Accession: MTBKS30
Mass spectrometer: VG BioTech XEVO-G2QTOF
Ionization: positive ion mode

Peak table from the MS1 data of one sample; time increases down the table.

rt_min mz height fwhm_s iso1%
2.67 387.160 2.1e2 10 -
2.67 368.173 2.0e2 8 -
2.67 497.223 1.7e2 13 -
2.67 113.960 1.7e2 8 -
2.67 453.189 1.5e2 14 -
2.71 141.958 5.0e2 21 -
2.71 953.274 4.7e2 10 -
2.71 663.251 3.7e2 11 49
2.71 362.174 2.8e2 10 -
2.71 262.113 2.6e2 8 -
2.73 371.146 5.4e2 12 38
2.73 424.161 4.5e2 7 -
2.73 297.151 2.7e2 8 -
2.73 954.292 2.6e2 6 -
2.73 364.128 2.3e2 6 -
2.73 269.115 2.2e2 9 -
2.73 449.684 1.7e2 14 -
2.73 600.693 1.5e2 8 -
2.75 449.175 4.4e2 19 -
2.75 442.170 3.8e2 6 -
2.75 215.091 3.3e2 10 -
2.75 377.157 2.6e2 10 -
2.75 470.187 1.8e2 9 -
2.77 386.492 4.3e2 7 -
2.77 442.181 4.1e2 15 -
2.77 264.126 3.7e2 6 -
2.77 426.672 3.5e2 14 -
2.77 403.163 2.6e2 10 -
2.77 543.204 2.2e2 15 -
2.77 601.711 2.2e2 12 -
2.77 542.693 2.0e2 19 -
2.79 427.147 5.5e2 7 -
2.79 609.699 3.6e2 23 -
2.79 473.174 2.3e2 7 -
2.79 602.712 1.9e2 9 -
2.79 599.196 1.9e2 9 -
2.79 438.142 1.9e2 8 -
2.83 257.139 4.9e2 7 -
2.83 376.487 3.9e2 7 -
2.83 632.221 3.8e2 11 -
2.83 440.665 2.9e2 19 -
2.83 372.142 2.4e2 8 -
2.83 415.150 2.4e2 6 -
2.83 469.181 2.2e2 8 -
2.83 489.191 2.0e2 12 -
2.83 448.162 1.7e2 15 -
2.83 221.086 1.6e2 7 -
2.85 233.099 4.0e2 8 -
2.85 633.219 3.4e2 12 -
2.85 428.184 2.5e2 16 -
2.85 121.065 2.4e2 9 -
2.85 386.824 2.2e2 20 -
2.85 542.716 2.0e2 20 -
2.85 366.483 1.8e2 13 -
2.85 634.241 1.4e2 10 -
2.87 618.224 3.7e2 12 -
2.87 411.159 3.3e2 16 -
2.87 462.191 3.1e2 9 -
2.87 424.163 2.7e2 11 -
2.87 370.150 2.1e2 9 -
2.87 322.141 1.9e2 13 -
2.89 618.238 4.4e2 5 -
2.89 549.212 2.0e2 13 -
2.89 565.220 2.0e2 12 -
2.89 386.170 1.4e2 12 -
2.90 169.978 2.8e2 25 -
2.90 455.178 2.3e2 13 -
2.92 454.647 4.1e2 16 -
2.92 441.687 3.5e2 10 -
2.92 543.708 1.6e2 12 -
2.92 433.659 1.2e2 6 -
2.95 189.089 5.0e2 5 -
2.95 440.180 4.5e2 13 -
2.95 469.191 4.4e2 7 -
2.95 128.949 3.4e2 23 -
2.95 439.661 2.1e2 7 -
2.95 564.237 1.8e2 8 -
2.95 472.184 1.7e2 9 -
2.95 617.262 1.5e2 10 -
2.95 113.962 1.4e2 7 -
2.95 154.987 1.4e2 15 -
2.97 110.019 4.0e2 23 -
2.97 505.180 2.0e2 9 -
2.97 455.682 1.9e2 8 -
2.98 130.966 5.4e2 37 -
2.98 469.173 3.1e2 7 -
2.98 371.152 3.1e2 4 -
2.98 617.201 3.0e2 3 -
2.98 471.191 2.5e2 9 -
2.98 610.203 2.2e2 18 -
2.98 377.165 1.4e2 16 -
3.00 424.154 3.2e2 15 -
3.00 111.021 3.1e2 19 -
3.00 601.706 2.5e2 12 -
3.00 130.008 1.6e2 17 -
3.00 402.159 1.5e2 7 -
3.00 529.269 1.4e2 15 -
3.00 411.164 1.4e2 12 -
3.00 510.181 1.2e2 8 -
3.01 177.057 3.5e2 5 -
3.01 369.655 2.7e2 14 -
3.01 280.134 2.5e2 7 -
3.01 600.189 2.4e2 9 -
3.01 494.182 2.2e2 13 -
3.01 281.153 1.7e2 14 -
3.02 609.204 3.7e2 19 -
3.02 600.701 3.0e2 18 -
3.02 635.235 2.5e2 10 -
3.02 617.711 2.1e2 18 -
3.02 585.216 1.9e2 11 -
3.02 509.187 1.3e2 8 -
3.03 233.107 3.9e2 5 -
3.03 434.168 2.5e2 13 -
3.05 141.961 3.3e2 13 -
3.05 616.720 2.7e2 7 -
3.05 252.147 2.3e2 9 -
3.05 113.963 1.9e2 8 -
3.05 631.714 1.7e2 27 -
3.05 206.083 1.5e2 8 -
3.09 270.005 3.2e2 7 -
3.09 111.044 2.6e2 6 -
3.11 157.048 1.6e2 10 -
3.12 139.039 2.1e2 14 -
3.12 664.243 2.0e2 14 -
3.14 133.061 1.6e2 20 -
3.14 417.158 1.2e2 10 -
3.14 852.311 1.2e2 10 -
3.17 257.639 5.8e2 6 -
3.17 633.246 2.9e2 12 -
3.17 597.180 2.8e2 6 -
3.17 169.974 2.7e2 6 -
3.17 455.173 2.4e2 7 -
3.17 456.673 2.4e2 7 -
3.17 280.643 2.4e2 9 -
3.17 207.099 1.5e2 9 -
3.17 466.195 1.4e2 14 -
3.21 615.187 5.6e2 8 -
3.21 599.193 5.0e2 7 -
3.21 632.215 4.6e2 15 -
3.21 632.186 4.0e2 7 -
3.21 441.677 3.1e2 8 -
3.21 362.188 3.1e2 7 -
3.21 111.022 3.0e2 14 -
3.21 127.076 2.4e2 19 -
3.21 418.208 2.1e2 6 -
3.21 471.240 2.0e2 9 -
3.21 365.176 1.8e2 12 -
3.22 440.170 5.5e2 17 -
3.22 616.713 2.3e2 7 -
3.22 634.235 2.0e2 11 -
3.22 376.490 2.0e2 7 -
3.22 499.257 1.9e2 10 -
3.24 171.148 4.8e2 5 -
3.24 147.074 1.6e2 9 -
3.25 88.112 4.5e2 4 -
3.25 248.627 1.8e2 8 -
3.25 615.204 1.8e2 14 -
3.26 186.956 3.9e2 14 -
3.26 257.642 2.0e2 10 -
3.26 102.014 1.6e2 10 -
3.28 420.186 5.8e2 6 -
3.28 659.217 2.6e2 7 -
3.28 141.959 2.2e2 20 -
3.28 424.665 2.1e2 10 -
3.28 652.246 1.7e2 13 -
3.28 366.485 1.3e2 8 -
3.29 618.237 2.7e2 5 -
3.29 501.248 2.6e2 7 -
3.29 133.051 2.5e2 3 -
3.31 177.053 4.8e2 5 -
3.31 500.240 4.6e2 15 -
3.31 265.639 2.8e2 6 -
3.31 199.987 1.3e2 5 -
3.34 158.002 5.1e2 15 -
3.34 617.205 2.8e2 14 -
3.34 490.173 2.6e2 5 -
3.34 632.226 2.3e2 7 -
3.34 426.670 1.9e2 12 -
3.35 470.221 2.7e2 4 -
3.35 549.722 2.4e2 8 -
3.35 332.154 1.5e2 14 -
3.37 167.106 4.6e2 5 -
3.37 633.221 4.1e2 10 -
3.37 265.133 2.9e2 7 -
3.37 602.201 1.9e2 12 -
3.37 385.170 1.8e2 11 -
3.37 457.688 1.5e2 11 -
3.37 600.212 1.4e2 7 -
3.38 153.126 3.0e2 7 -
3.38 549.707 2.6e2 6 -
3.38 406.206 2.6e2 4 -
3.38 279.139 2.0e2 10 -
3.38 493.194 1.2e2 6 -
3.40 550.218 2.1e2 11 -
3.40 154.992 1.5e2 35 -
3.40 141.954 1.4e2 10 -
3.41 181.050 4.9e2 5 -
3.41 440.161 3.9e2 4 -
3.41 707.201 2.2e2 6 -
3.41 157.049 2.1e2 5 -
3.41 616.719 1.9e2 13 -
3.41 522.192 1.7e2 7 -
3.43 147.077 2.5e2 28 -
3.43 343.139 2.1e2 10 -
3.43 171.991 2.1e2 6 -
3.43 143.041 1.3e2 10 -
3.44 130.049 4.1e2 6 -
3.44 429.172 3.7e2 9 -
3.44 602.225 3.2e2 5 -
3.44 113.963 1.7e2 5 -
3.47 631.212 1.9e2 4 -
3.49 429.156 5.5e2 5 30
3.49 295.101 4.5e2 3 -
3.49 428.251 4.2e2 4 -
3.49 127.039 2.4e2 6 -
3.50 370.138 5.2e2 7 -
3.50 373.673 2.7e2 15 -
3.50 135.117 2.5e2 4 -
3.50 163.062 1.8e2 6 -
3.50 411.159 1.7e2 4 -
3.50 171.998 1.5e2 6 -
3.50 202.952 1.4e2 14 -
3.51 502.250 2.9e2 9 -
3.51 130.053 2.7e2 6 -
3.51 309.672 1.8e2 5 -
3.51 133.100 1.7e2 9 -
3.53 601.199 3.9e2 4 -
3.53 252.143 2.8e2 21 -
3.53 395.171 1.8e2 5 -
3.53 263.149 1.8e2 3 -
3.53 439.149 1.3e2 7 -
3.53 280.133 1.3e2 7 -
3.55 474.174 4.3e2 4 -
3.55 207.101 3.8e2 4 -
3.55 148.044 3.5e2 8 -
3.55 616.204 3.0e2 7 -
3.55 380.126 2.9e2 9 -
3.55 153.127 1.3e2 11 -
3.56 500.237 3.4e2 7 -
3.56 147.079 1.5e2 7 -
3.56 263.122 1.5e2 5 -
3.56 634.223 1.5e2 6 -
3.56 141.091 1.4e2 5 -
3.57 182.986 3.1e2 8 -
3.57 426.170 2.0e2 11 -
3.57 502.228 2.0e2 12 -
3.57 631.194 1.6e2 6 -
3.58 121.060 1.4e2 7 -
3.58 147.929 1.3e2 10 -
3.61 209.116 4.7e2 4 -
3.61 345.131 3.6e2 5 -
3.61 440.168 3.4e2 11 -
3.62 531.115 2.3e2 6 -
3.62 440.158 2.0e2 5 -
3.62 89.505 1.9e2 7 -
3.62 616.212 1.8e2 6 -
3.62 429.176 1.6e2 6 -
3.62 191.106 1.5e2 6 -
3.63 504.242 2.6e2 5 -
3.63 544.227 2.6e2 2 -
3.63 601.205 2.5e2 9 -
3.63 182.983 2.1e2 10 -
3.64 373.674 2.4e2 6 -
3.64 631.220 2.4e2 7 -
3.64 548.268 1.8e2 4 -
3.65 130.966 3.9e2 10 -
3.65 317.165 2.9e2 4 -
3.65 199.987 2.6e2 5 -
3.65 425.162 1.6e2 4 -
3.66 112.018 2.2e2 13 -
3.66 441.180 1.8e2 4 -
3.66 110.020 5.2e2 42 -
3.66 265.157 2.0e2 7 -
3.67 130.008 2.6e2 7 -
3.67 184.984 1.8e2 3 -
3.68 636.245 4.9e2 2 32
3.68 128.950 3.6e2 11 -
3.68 186.955 2.9e2 17 -
3.68 370.148 2.3e2 3 -
3.68 443.189 1.7e2 6 -
3.68 387.153 1.4e2 6 -
3.69 250.133 4.1e2 10 -
3.69 169.977 3.4e2 14 -
3.69 531.114 3.0e2 2 -
3.69 130.049 2.8e2 9 -
3.69 602.208 1.2e2 9 -
3.70 113.962 1.6e2 8 -
3.71 634.239 1.9e2 2 -
3.71 522.185 1.2e2 4 -
3.72 611.153 3.3e2 6 -
3.72 110.023 3.0e2 8 -
3.75 705.247 2.8e2 4 -
3.75 121.064 2.5e2 12 -
3.75 588.256 1.7e2 11 -
3.75 663.245 1.3e2 7 -
3.76 191.104 5.1e2 7 -
3.76 195.104 2.7e2 5 -
3.76 814.333 2.6e2 3 -
3.78 1014.423 4.8e2 3 -
3.78 828.325 3.4e2 5 -
3.78 157.051 2.9e2 6 -
3.78 424.150 2.8e2 5 -
3.78 109.027 2.5e2 4 -
3.78 167.103 1.2e2 8 -
3.80 197.116 3.9e2 5 -
3.80 527.260 2.1e2 10 -
3.83 316.170 3.4e2 3 -
3.83 424.677 1.2e2 6 -
3.84 633.226 4.6e2 8 -
3.84 622.256 2.4e2 8 -
3.84 938.322 2.2e2 3 -
3.84 852.311 1.8e2 6 -
3.85 135.117 5.7e2 5 -
3.85 153.125 2.7e2 8 -
3.85 633.239 2.6e2 8 -
3.85 1054.157 1.3e2 6 -
3.88 182.985 2.6e2 5 -
3.88 249.127 2.1e2 8 -
3.88 624.256 1.5e2 4 -
3.88 171.141 1.2e2 7 -
3.89 169.976 4.0e2 5 -
3.89 603.232 3.2e2 8 -
3.89 250.129 2.8e2 7 -
3.90 186.956 3.1e2 4 -
3.90 482.258 2.6e2 6 -
3.90 163.041 2.3e2 4 -
3.90 697.243 2.0e2 4 -
3.90 504.204 1.7e2 8 -
3.91 604.219 2.2e2 5 -
3.91 456.176 2.0e2 5 -
3.92 303.051 5.5e2 4 -
3.92 511.205 4.0e2 4 -
3.92 629.194 3.3e2 4 -
3.92 624.283 1.8e2 7 -
3.92 282.109 1.3e2 4 -
3.93 617.225 4.6e2 4 -
3.93 511.198 4.2e2 5 -
3.93 360.110 2.9e2 4 -
3.93 484.206 1.8e2 4 -
3.94 456.204 5.2e2 3 36
3.94 510.292 2.4e2 4 -
3.94 202.951 1.2e2 7 -
3.95 465.187 3.5e2 4 -
3.95 514.144 2.7e2 4 -
3.95 477.192 1.9e2 4 -
3.95 199.987 1.6e2 10 -
3.95 501.281 1.6e2 2 -
3.95 141.090 1.2e2 9 -
3.96 110.017 2.6e2 2 -
3.96 225.112 1.4e2 6 -
3.96 163.133 1.3e2 2 -
3.96 500.285 3.2e2 4 -
3.96 777.272 1.7e2 2 -
3.96 455.197 1.2e2 7 -
3.97 651.241 1.8e2 8 -
3.97 459.205 1.7e2 6 -
3.97 386.102 1.4e2 8 -
3.97 188.958 1.4e2 11 -
3.98 171.990 2.7e2 3 -
3.98 154.990 2.0e2 19 -
3.98 186.960 2.0e2 5 -
3.98 544.152 2.4e2 5 -
3.98 515.119 1.5e2 4 -
3.99 206.081 5.8e2 4 -
3.99 498.256 5.0e2 4 -
3.99 345.159 3.8e2 6 -
3.99 544.165 3.5e2 6 -
3.99 128.950 3.0e2 20 -
3.99 163.038 2.7e2 8 -
3.99 551.249 1.5e2 3 -
3.99 197.115 1.3e2 5 -
4.02 574.288 3.2e2 4 -
4.02 252.087 2.8e2 4 -
4.02 153.056 1.8e2 4 -
4.02 674.371 1.5e2 6 -
4.02 183.100 1.2e2 8 -
4.03 653.259 4.6e2 6 -
4.03 891.334 4.1e2 3 -
4.03 135.117 4.1e2 5 -
4.03 589.303 2.0e2 5 -
4.03 143.038 1.7e2 5 -
4.03 582.138 1.2e2 5 -
4.04 147.045 4.9e2 5 -
4.04 112.018 3.7e2 3 -
4.04 130.048 2.7e2 9 -
4.04 107.086 2.0e2 6 -
4.04 468.169 1.8e2 5 -
4.06 572.278 3.5e2 3 -
4.06 153.128 3.0e2 6 -
4.06 838.315 2.2e2 3 -
4.06 130.007 2.2e2 13 -
4.06 265.157 1.6e2 12 -
4.07 182.191 4.7e2 5 -
4.07 251.145 4.2e2 6 -
4.07 312.121 4.0e2 4 -
4.07 781.291 3.7e2 4 38
4.07 133.101 2.7e2 3 -
4.07 186.954 2.6e2 8 -
4.07 199.989 2.1e2 12 -
4.07 630.192 1.8e2 6 43
